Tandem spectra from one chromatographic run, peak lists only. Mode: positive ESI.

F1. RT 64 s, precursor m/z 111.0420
- Dominant, over 30%: 111.0443,99.0123,83.0600

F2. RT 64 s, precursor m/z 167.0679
- Dominant, over 30%: 167.0674,123.0859,126.0401,141.0584,139.0421,155.0037,148.0541,155.0507,144.9605,102.9699

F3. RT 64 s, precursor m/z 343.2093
- Intermediate, 10 to 30%: 341.2689,124.0472,327.2072,181.0840,136.0740,213.1164,323.0850,303.0979,109.0652
- Dominant, over 30%: 183.1001

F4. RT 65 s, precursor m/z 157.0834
- Minor, up to 10%: 137.0256,148.0735,83.0836,144.0444,122.0427,147.0495
- Intermediate, 10 to 30%: 141.0896,139.0750,139.0164
- Dominant, over 30%: 157.0851

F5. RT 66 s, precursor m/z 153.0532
- Intermediate, 10 to 30%: 95.0495,143.0250,118.0351,86.0248,126.0436,125.1035,132.0642,121.9769
- Dominant, over 30%: 153.0541,125.0598

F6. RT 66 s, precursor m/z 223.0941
- Intermediate, 10 to 30%: 165.0918,95.0838,207.1442,148.0324,192.0599,195.0441,179.1082,207.1149,165.0546
- Dominant, over 30%: 223.0951

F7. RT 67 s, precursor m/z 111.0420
- Intermediate, 10 to 30%: 94.0650,79.0758,87.0012,80.0885
- Dominant, over 30%: 111.0432,88.0259,99.0125,83.0836

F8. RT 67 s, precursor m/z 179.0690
- Dominant, over 30%: 179.0663,163.1446,168.0719,119.0459,165.0597,171.0749,159.9708,149.0573,117.0867,153.1259

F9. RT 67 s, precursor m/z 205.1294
- Dominant, over 30%: 169.0863,113.0372,151.0835,179.0709,203.1506,160.0413,143.0654,168.1079,183.0756,187.0986

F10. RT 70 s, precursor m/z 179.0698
- Intermediate, 10 to 30%: 160.9782,105.0382,123.1124,148.0275,161.0952,171.0852,104.0358,113.0625
- Dominant, over 30%: 179.0669,143.1071

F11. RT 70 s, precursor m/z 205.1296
- Dominant, over 30%: 205.1298,123.0822,187.1416,164.0803,188.0612,197.0873,170.0882,130.0886,95.0858,187.0949

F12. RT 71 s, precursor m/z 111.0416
- Dominant, over 30%: 111.0445,77.9976,99.0184,87.0068,81.9351,100.0139

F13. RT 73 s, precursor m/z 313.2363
- Dominant, over 30%: 183.0971,215.0683,283.1272,277.1447,153.0922,155.0780,205.1332,243.0120,87.0420,116.0971

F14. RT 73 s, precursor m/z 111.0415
- Dominant, over 30%: 88.0219,97.0284,87.0040,111.0429,82.0737,97.0049

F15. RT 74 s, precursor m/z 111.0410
- Intermediate, 10 to 30%: 99.1192
- Dominant, over 30%: 111.0442,87.0030,104.0378,88.0240,99.0096,84.0759,93.0669

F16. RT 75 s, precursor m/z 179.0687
- Dominant, over 30%: 179.0681,139.9673,98.1065,144.1070,151.1178,137.0544,168.0538,147.0437,167.0682,139.0539

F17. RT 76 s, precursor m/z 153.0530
- Intermediate, 10 to 30%: 93.0335,125.0602,111.0784,124.0516,135.0794,123.0462,117.0393,130.0556
- Dominant, over 30%: 153.0543,135.1025

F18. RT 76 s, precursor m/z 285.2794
- Dominant, over 30%: 285.2765,84.9623,114.0999,263.0782,225.1159,249.1962,267.2450,140.0385,211.0347,111.0842

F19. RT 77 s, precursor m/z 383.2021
- Dominant, over 30%: 223.0931,225.1059,183.0994,224.0959,306.1811,230.1126,295.1916,269.0888,181.0789,292.1052

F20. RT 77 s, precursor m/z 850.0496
- Dominant, over 30%: 850.0384,807.9985,809.0085,656.0033,329.9604,370.9749,405.9844,423.0152,283.1438,663.1006

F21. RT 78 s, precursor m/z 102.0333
- Minor, up to 10%: 79.0581
- Intermediate, 10 to 30%: 97.0263,89.0228
- Dominant, over 30%: 79.0192,88.0231

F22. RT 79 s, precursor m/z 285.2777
- Dominant, over 30%: 285.2806,215.1207,209.0468,229.0795,157.0873,203.0967,249.0865,179.0650,154.0572,153.0718

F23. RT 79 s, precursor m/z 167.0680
- Dominant, over 30%: 84.9589,167.0677,91.0280,125.9843,153.0349,155.0309,125.0345,151.0346,143.9942,151.0811

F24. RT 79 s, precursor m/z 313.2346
- Intermediate, 10 to 30%: 283.1774,184.0997,279.1406,205.0962,233.0534,271.9991,132.0550
- Dominant, over 30%: 313.2349,183.0990,157.0823

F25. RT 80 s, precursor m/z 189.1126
- Dominant, over 30%: 167.9820,142.0921,125.0946,149.9640,165.0724,97.0656,179.0470,179.0782,148.9796,172.1113

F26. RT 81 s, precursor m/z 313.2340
- Intermediate, 10 to 30%: 165.0929,205.0563,199.0851,191.1462,181.0890,137.1335,211.0840,155.1003
- Dominant, over 30%: 313.2335,183.0969

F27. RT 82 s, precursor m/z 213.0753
- Dominant, over 30%: 213.0789,130.0862,165.0501,153.0917,156.0499,172.1034,195.0665,129.0566,113.0628,179.0735

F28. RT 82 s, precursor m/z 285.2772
- Dominant, over 30%: 285.2803,95.0853,107.0461,221.1426,133.1057,216.1365,206.9766,173.0436,127.0701,235.0301

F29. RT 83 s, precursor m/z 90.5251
- Intermediate, 10 to 30%: 78.9008
- Dominant, over 30%: 88.0228,79.0210

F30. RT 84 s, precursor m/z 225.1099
- Intermediate, 10 to 30%: 143.1057
- Dominant, over 30%: 225.1073,183.0970,135.0786,166.1264,147.0856,194.0679,123.0793,132.1669,208.1365

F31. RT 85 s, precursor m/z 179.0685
- Dominant, over 30%: 179.0672,143.1051,168.0391,144.0634,137.0590,169.0784,107.0873,151.1079,100.0834,118.0480

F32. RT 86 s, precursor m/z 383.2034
- Intermediate, 10 to 30%: 221.0716,224.0987,306.2124,331.2111,221.0509,271.1603
- Dominant, over 30%: 225.1088,183.0999,223.0947,252.0760

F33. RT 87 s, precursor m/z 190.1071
- Intermediate, 10 to 30%: 131.0885,153.0889
- Dominant, over 30%: 130.0850,167.9757,149.9649,190.1037,79.0563,125.0945,178.0003,111.0821

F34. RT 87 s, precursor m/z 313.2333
- Intermediate, 10 to 30%: 177.0917,311.1442,123.0815,143.1033,175.1525
- Dominant, over 30%: 313.2325,157.0840,183.1016,149.0596,207.0795

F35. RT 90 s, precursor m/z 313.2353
- Intermediate, 10 to 30%: 109.1019,159.1019,151.0419,293.0097
- Dominant, over 30%: 313.2363,183.0965,143.1058,85.1017,259.0615,248.1241

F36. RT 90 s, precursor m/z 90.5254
- Dominant, over 30%: 88.0211

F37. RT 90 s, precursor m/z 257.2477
- Dominant, over 30%: 179.0880,172.0773,129.0905,257.2491,137.0287,168.0511,212.1713,180.0912,105.0704,97.0636

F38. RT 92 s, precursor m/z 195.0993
- Dominant, over 30%: 195.1011,135.0976,100.0397,154.9875,180.0699,107.0503,109.0652,150.0638,119.0871,160.0236

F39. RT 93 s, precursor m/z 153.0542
- Intermediate, 10 to 30%: 123.0435,132.0551,129.0408,93.0315,109.1026,141.0560,106.9907,135.1017,89.0604
- Dominant, over 30%: 153.0561

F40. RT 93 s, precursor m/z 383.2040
- Intermediate, 10 to 30%: 225.0727,249.1367,381.0945,332.2324,354.2586
- Dominant, over 30%: 183.0984,225.1098,223.0942,221.0826,181.0838

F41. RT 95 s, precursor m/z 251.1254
- Intermediate, 10 to 30%: 193.0943,133.0919,107.0482,227.0589,129.0701,169.0706,191.0582,235.1277
- Dominant, over 30%: 251.1250,171.0830

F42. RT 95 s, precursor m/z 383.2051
- Intermediate, 10 to 30%: 226.1140,206.0709,381.1849,363.1403,133.1057,199.0682,220.0707
- Dominant, over 30%: 183.0991,223.0921,225.1102

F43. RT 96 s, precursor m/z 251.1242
- Intermediate, 10 to 30%: 185.0497,212.0235,126.1015
- Dominant, over 30%: 251.1245,180.0898,171.0854,206.1165,193.0915,164.0675,180.0538

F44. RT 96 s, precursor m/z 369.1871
- Dominant, over 30%: 211.0935,183.1008,209.0781,259.2054,209.2681,183.0673,350.1357,140.0472,333.2620,155.1100

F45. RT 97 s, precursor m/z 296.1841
- Intermediate, 10 to 30%: 249.0455,150.0637,114.0921,89.0606,224.0284,165.1004,121.0848
- Dominant, over 30%: 183.0985,257.2477,239.2352

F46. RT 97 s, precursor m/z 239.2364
- Dominant, over 30%: 81.0725,191.0775,208.0907,137.0963,200.0484,127.0522,194.1143,99.0816,163.0734,203.0230

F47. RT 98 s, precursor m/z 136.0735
- Intermediate, 10 to 30%: 89.0585,133.1103
- Dominant, over 30%: 136.0754,95.0916

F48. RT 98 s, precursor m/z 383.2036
- Intermediate, 10 to 30%: 383.2007,221.0185,221.1160,109.0631,197.0789,267.0707,127.0342
- Dominant, over 30%: 183.0993,223.0932,225.1113

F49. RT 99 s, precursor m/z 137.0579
- Intermediate, 10 to 30%: 110.0036,96.0400
- Dominant, over 30%: 137.0566,79.0192,123.9853,91.0508

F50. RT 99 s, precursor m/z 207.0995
- Dominant, over 30%: 149.0946,147.0712,95.0470,166.0752,93.0708,179.0762,107.0853,99.0400,178.0482,118.0481

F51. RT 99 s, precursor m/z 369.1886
- Intermediate, 10 to 30%: 225.0713,319.0420,143.1058
- Dominant, over 30%: 209.0791,183.1007,321.1191,211.0933,171.0915,200.0962,325.0390

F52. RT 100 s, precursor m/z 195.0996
- Intermediate, 10 to 30%: 154.9864,159.0719,172.9891,170.9812
- Dominant, over 30%: 195.1002,153.0594,171.9600,159.1220,151.0430,137.0613

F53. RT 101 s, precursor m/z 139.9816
- Dominant, over 30%: 97.0623,113.0959,139.9835,93.0337,116.9640,95.0843,97.1028,126.9558,99.0282,100.0357

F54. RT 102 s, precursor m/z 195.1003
- Dominant, over 30%: 195.1008,123.0793,179.0948,184.0614,131.0859,139.1148,152.0331,149.1301,142.0495,133.0874

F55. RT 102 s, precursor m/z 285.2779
- Dominant, over 30%: 245.0671,192.0681,166.0650,92.0589,137.0614,185.0526,210.0569,225.1116,134.0938,158.0605

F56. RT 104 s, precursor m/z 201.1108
- Intermediate, 10 to 30%: 167.0373,167.1042,97.1008
- Dominant, over 30%: 201.1146,113.0985,123.0749,163.0887,175.9745,141.0537,181.0931

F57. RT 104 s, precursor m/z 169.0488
- Intermediate, 10 to 30%: 141.0538,81.0324,123.0820,157.0500,133.0988,133.0690,124.0783,93.0688
- Dominant, over 30%: 169.0478,151.0816

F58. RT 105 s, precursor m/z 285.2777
- Dominant, over 30%: 285.2766,227.0590,216.0811,241.2178,170.0700,159.0644,219.0928,103.0769,154.0992,211.0984

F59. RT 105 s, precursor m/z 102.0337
- Intermediate, 10 to 30%: 91.0261
- Dominant, over 30%: 88.0207,89.0229,79.0165

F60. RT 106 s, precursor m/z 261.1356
- Intermediate, 10 to 30%: 143.1070,132.1014,243.1639,109.0258,201.1183,191.1462,183.1060,200.9999,239.0367
- Dominant, over 30%: 261.1344

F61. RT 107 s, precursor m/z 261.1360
- Dominant, over 30%: 86.0949,208.1395,207.1311,198.1101,231.1029,84.0413,179.0815,244.1133,203.0598,143.1069

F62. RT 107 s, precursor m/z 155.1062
- Dominant, over 30%: 155.1082,137.0606,93.0682,133.0323,85.0265,109.0673,121.1045,119.0459,95.0832,109.0994

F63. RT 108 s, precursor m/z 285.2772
- Dominant, over 30%: 285.2770,139.0351,126.0525,245.0212,264.0934,203.1392,143.1010,191.1160,261.0662,100.0496

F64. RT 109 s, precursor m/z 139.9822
- Intermediate, 10 to 30%: 113.1012,126.9657,81.0707,121.9754,85.0613
- Dominant, over 30%: 139.9806,97.0651,116.9662,123.0802,98.9527

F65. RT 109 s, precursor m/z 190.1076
- Dominant, over 30%: 167.9760,190.1055,149.9645,168.9906,93.0726,139.9819,97.1030,130.0834,167.0065,177.0759

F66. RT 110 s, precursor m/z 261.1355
- Dominant, over 30%: 132.1018,201.1098,219.0692,170.1218,221.0766,207.0052,191.0583,199.1244,214.9954,251.0576

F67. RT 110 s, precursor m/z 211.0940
- Dominant, over 30%: 211.0960,195.0632,107.0499,109.1026,191.0638,177.1300,201.0788,177.1659,209.0759,99.0433

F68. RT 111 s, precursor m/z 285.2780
- Dominant, over 30%: 131.0017,193.0861,184.1423,103.0769,172.0592,179.0230,189.1232,168.0564,187.1663,230.1218

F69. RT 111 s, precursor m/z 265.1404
- Dominant, over 30%: 265.1436,195.0441,241.0172,153.0903,244.0047,244.1134,235.0577,247.0356,185.0607,247.1308

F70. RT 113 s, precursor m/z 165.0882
- Dominant, over 30%: 147.0784,151.0444,121.0608,153.0226,149.0961,143.9942,123.0793,163.0633,137.0613,145.0721

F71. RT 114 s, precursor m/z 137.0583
- Dominant, over 30%: 114.9730,127.0902,109.0652,94.0302,97.0224,93.0688,95.0857,116.9640,137.0585,113.0392

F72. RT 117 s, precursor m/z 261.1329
- Intermediate, 10 to 30%: 132.0984,234.1228,200.9886,245.1768,99.0816,171.0618,179.0868,239.0509,206.1366
- Dominant, over 30%: 261.1331

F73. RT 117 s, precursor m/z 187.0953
- Dominant, over 30%: 123.0804,169.0863,181.9421,166.0641,85.0631,98.0631,125.0936,87.0475,134.0339,163.9403

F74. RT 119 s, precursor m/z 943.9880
- Intermediate, 10 to 30%: 773.1195,728.5480,556.2221,668.0893,753.1842,463.9836,543.0973,607.1051,794.6934
- Dominant, over 30%: 943.9894

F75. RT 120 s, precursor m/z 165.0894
- Dominant, over 30%: 123.0806,140.0238,84.9624,83.0474,95.0878,119.9544,130.0297,107.0812,109.0258,149.0234

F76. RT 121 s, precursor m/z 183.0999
- Minor, up to 10%: 123.0451,155.1072,156.1382
- Intermediate, 10 to 30%: 141.9586,159.9677,113.9623,125.0603,137.0981,97.9685
- Dominant, over 30%: 183.0997

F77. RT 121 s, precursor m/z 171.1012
- Dominant, over 30%: 171.1039,153.0878,147.0520,154.0992,129.9390,159.0527,152.0724,142.1301,151.0493,83.0510

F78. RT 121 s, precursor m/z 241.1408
- Dominant, over 30%: 181.0815,113.9649,83.0510,223.1263,190.1197,99.0452,189.1287,225.1429,226.0118,125.9566

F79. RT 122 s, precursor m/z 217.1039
- Intermediate, 10 to 30%: 111.0822
- Dominant, over 30%: 217.1038,155.0681,181.1199,144.0797,198.0710,213.1629,169.0889,98.0691,166.0958

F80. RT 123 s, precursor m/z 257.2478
- Intermediate, 10 to 30%: 213.0381,232.1256,236.0035,197.0232
- Dominant, over 30%: 257.2493,141.0726,239.1636,123.0824,191.0555,213.0816

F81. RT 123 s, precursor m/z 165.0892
- Intermediate, 10 to 30%: 119.0893,123.0441,98.0198,123.0806,132.0436,137.0567,107.0318,154.0597,140.9781
- Dominant, over 30%: 165.0908

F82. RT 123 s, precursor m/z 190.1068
- Dominant, over 30%: 167.9774,190.1093,130.0842,149.9662,93.0707,170.0752,135.0532,149.0330,173.0097,125.9833

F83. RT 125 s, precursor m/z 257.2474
- Dominant, over 30%: 257.2505,239.1298,228.0816,137.0637,236.0340,125.0590,237.2113,102.0902,170.9942,109.1046

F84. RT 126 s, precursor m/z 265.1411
- Intermediate, 10 to 30%: 109.0652,193.0501,209.1170,111.0444,221.0983,179.1107,205.1246,187.0809,168.0615
- Dominant, over 30%: 265.1419

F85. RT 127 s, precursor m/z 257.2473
- Dominant, over 30%: 239.1465,97.0989,202.0837,169.1276,221.1131,155.0730,164.9830,166.0983,145.0338,195.0330

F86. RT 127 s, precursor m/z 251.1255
- Dominant, over 30%: 251.1237,97.9627,227.1578,135.1086,171.0982,197.0538,233.0376,83.0220,233.9799,107.0832

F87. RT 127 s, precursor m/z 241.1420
- Intermediate, 10 to 30%: 153.0890,150.0954,207.0510,207.1410
- Dominant, over 30%: 241.1433,183.0986,213.0816,121.1045,159.0142,199.0935

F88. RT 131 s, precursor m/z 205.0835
- Dominant, over 30%: 205.0827,101.0603,169.0856,159.1069,187.1026,87.0456,133.0667,170.0881,151.0419,174.0702

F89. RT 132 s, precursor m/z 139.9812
- Intermediate, 10 to 30%: 95.0857,121.1001,97.0687,116.0006,116.0306,126.9648,122.0668
- Dominant, over 30%: 139.9827,81.0718,108.9676

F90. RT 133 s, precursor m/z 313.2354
- Intermediate, 10 to 30%: 98.9767,211.0831,223.1059,125.0590,294.0281,202.0243,209.0439,223.0358,272.0614
- Dominant, over 30%: 313.2349

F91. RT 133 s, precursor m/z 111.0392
- Intermediate, 10 to 30%: 88.0222,87.0067
- Dominant, over 30%: 96.0088,99.0123,111.0408

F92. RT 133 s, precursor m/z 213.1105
- Dominant, over 30%: 213.1108,171.0982,107.0853,153.0945,170.0596,139.0843,132.0938,129.0589,131.0813,183.0863

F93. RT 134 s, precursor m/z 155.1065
- Dominant, over 30%: 155.1050,137.0958,85.0668,141.0513,128.1075,111.0842,99.0796,95.0870,110.1016,137.0635

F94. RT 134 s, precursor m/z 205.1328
- Dominant, over 30%: 205.1306,99.0499,148.0589,130.0409,129.0724,124.0406,83.0890,123.1168,171.1023,197.0510

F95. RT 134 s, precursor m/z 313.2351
- Intermediate, 10 to 30%: 291.0597,183.0555,285.0404,109.0465,253.0397,166.0905,263.0902
- Dominant, over 30%: 313.2360,195.1301,183.1021

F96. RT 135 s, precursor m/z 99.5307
- Dominant, over 30%: 88.0240,79.0174

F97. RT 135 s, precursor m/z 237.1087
- Dominant, over 30%: 237.1096,133.0827,129.0927,175.1631,195.1273,109.0631,221.1101,219.1051,109.0299,165.0596

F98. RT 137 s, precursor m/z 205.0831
- Dominant, over 30%: 123.1190,205.0807,95.0877,184.0965,100.0298,169.1276,130.0830,183.0271,110.0661,139.9767

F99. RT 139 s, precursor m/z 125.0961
- Minor, up to 10%: 79.0528,83.0492,111.0360,115.0669
- Intermediate, 10 to 30%: 111.0025,92.0265,97.0636
- Dominant, over 30%: 125.0945,107.0825

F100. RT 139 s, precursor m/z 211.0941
- Dominant, over 30%: 211.0947,193.1240,153.0905,195.1007,193.0502,125.0634,195.1274,194.1040,165.0886,111.0772

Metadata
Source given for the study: environmental samples
Acquired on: maXis
Setting: houses along an urbanization gradient, Amazon
Material: house surface swab
Study: Amazon urbanization - housing analysis
Accession: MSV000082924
